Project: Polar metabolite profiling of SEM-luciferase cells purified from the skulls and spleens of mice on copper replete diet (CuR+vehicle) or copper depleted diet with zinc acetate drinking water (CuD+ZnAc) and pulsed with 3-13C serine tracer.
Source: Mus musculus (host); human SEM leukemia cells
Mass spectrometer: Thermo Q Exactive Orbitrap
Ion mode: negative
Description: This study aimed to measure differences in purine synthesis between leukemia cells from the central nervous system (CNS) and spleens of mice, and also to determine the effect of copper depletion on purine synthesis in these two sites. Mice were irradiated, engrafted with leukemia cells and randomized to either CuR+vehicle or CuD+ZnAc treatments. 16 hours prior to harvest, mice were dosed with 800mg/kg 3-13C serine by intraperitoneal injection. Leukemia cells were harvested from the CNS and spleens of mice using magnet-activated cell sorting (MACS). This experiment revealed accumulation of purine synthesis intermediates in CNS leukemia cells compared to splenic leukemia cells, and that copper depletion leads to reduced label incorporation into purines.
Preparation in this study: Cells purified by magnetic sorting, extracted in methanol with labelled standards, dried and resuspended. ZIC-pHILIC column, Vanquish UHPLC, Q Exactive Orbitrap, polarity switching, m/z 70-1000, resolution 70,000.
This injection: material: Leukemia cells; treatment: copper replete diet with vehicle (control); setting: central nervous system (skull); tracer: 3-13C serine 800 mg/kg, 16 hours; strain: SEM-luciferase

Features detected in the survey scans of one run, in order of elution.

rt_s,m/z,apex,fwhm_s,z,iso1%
177,109.987,1.5e6,16,-,-
178,199.949,2.2e6,21,-,-
178,137.978,1.7e6,18,-,-
179,105.022,2.0e6,20,-,-
180,167.005,3.7e6,7,-,-
180,343.968,2.1e6,15,-,-
180,372.958,1.9e6,16,-,-
180,155.963,1.8e6,18,-,-
180,80.981,1.8e6,17,-,-
180,170.980,1.8e6,14,-,-
181,154.997,2.5e6,10,-,-
181,825.913,2.0e6,8,-,-
183,139.964,2.0e6,18,-,-
183,173.026,1.8e6,11,-,-
183,171.996,1.8e6,9,-,-
183,263.973,1.7e6,9,-,-
184,91.717,2.0e6,13,-,-
184,721.161,1.6e6,15,-,-
184,184.979,1.4e6,22,-,-
185,94.996,3.1e6,69,-,-
186,257.874,3.7e6,17,-,-
186,83.991,1.7e6,25,-,-
187,111.991,3.1e6,16,-,-
187,78.906,1.7e6,20,-,-
188,394.757,2.5e6,16,-,-
188,174.015,2.1e6,13,-,-
188,140.990,2.1e6,21,-,-
188,395.182,2.1e6,16,-,-
190,226.010,3.5e6,30,-,-
190,173.007,2.6e6,13,-,-
190,219.983,1.7e6,6,-,-
191,214.996,2.6e6,22,-,-
192,111.986,3.1e6,48,-,-
192,258.008,2.5e6,10,-,-
192,395.176,2.3e6,17,-,-
193,258.023,2.7e6,10,-,-
194,199.991,2.3e6,13,-,-
194,79.019,1.6e6,33,-,-
195,156.001,3.6e6,22,-,-
195,170.010,3.2e6,10,-,-
195,220.974,2.8e6,31,-,-
195,247.978,2.7e6,18,-,-
195,201.997,2.3e6,7,-,-
199,168.046,3.0e6,28,-,-
199,111.991,2.3e6,6,-,-
200,243.985,3.7e6,75,-,-
200,230.995,2.4e6,18,-,-
200,173.026,2.1e6,13,-,-
201,192.979,3.0e6,60,-,-
201,232.986,2.9e6,26,-,-
201,293.969,2.3e6,8,-,-
201,105.022,2.2e6,9,-,-
202,92.014,2.5e6,11,-,-
202,202.014,2.0e6,21,-,-
203,618.957,3.5e6,10,-,-
203,261.990,2.6e6,8,-,-
204,218.990,3.7e6,9,-,-
204,140.990,2.7e6,15,-,-
204,198.986,2.3e6,9,-,-
207,212.018,3.7e6,42,-,-
207,170.992,2.7e6,15,-,-
207,174.015,2.6e6,7,-,-
208,241.975,2.3e6,33,-,-
210,84.975,3.6e6,69,-,-
210,168.046,2.9e6,10,-,-
214,214.996,2.7e6,13,-,-
214,201.997,2.4e6,14,-,-
215,184.023,3.4e6,91,-,-
215,154.003,3.1e6,10,-,-
216,170.980,2.8e6,24,-,-
216,261.990,2.5e6,15,-,-
216,177.002,2.0e6,10,-,-
217,176.984,3.5e6,28,-,-
217,91.717,3.0e6,23,-,-
218,153.989,3.5e6,37,-,-
218,218.990,3.4e6,24,-,-
218,91.717,3.3e6,87,-,-
218,310.978,2.4e6,7,-,-
219,813.927,3.2e6,14,-,-
219,105.022,1.5e6,8,-,-
223,129.020,2.5e6,16,-,-
223,138.969,2.5e6,18,-,-
223,263.972,1.9e6,6,-,-
225,154.994,3.0e6,13,-,-
227,178.988,3.7e6,42,-,-
227,88.107,3.1e6,75,-,-
229,395.024,2.8e6,9,-,-
229,241.975,2.7e6,9,-,-
232,109.983,3.3e6,45,-,-
232,140.991,3.2e6,48,-,-
232,262.984,3.1e6,8,-,-
232,164.072,3.0e6,15,-,-
233,141.985,2.7e6,15,-,-
234,173.007,3.6e6,36,-,-
234,394.917,3.4e6,29,-,-
234,217.982,3.0e6,13,-,-
235,156.996,2.7e6,8,-,-
237,194.012,2.9e6,24,-,-
238,382.966,3.1e6,22,-,-
239,258.008,3.3e6,8,-,-
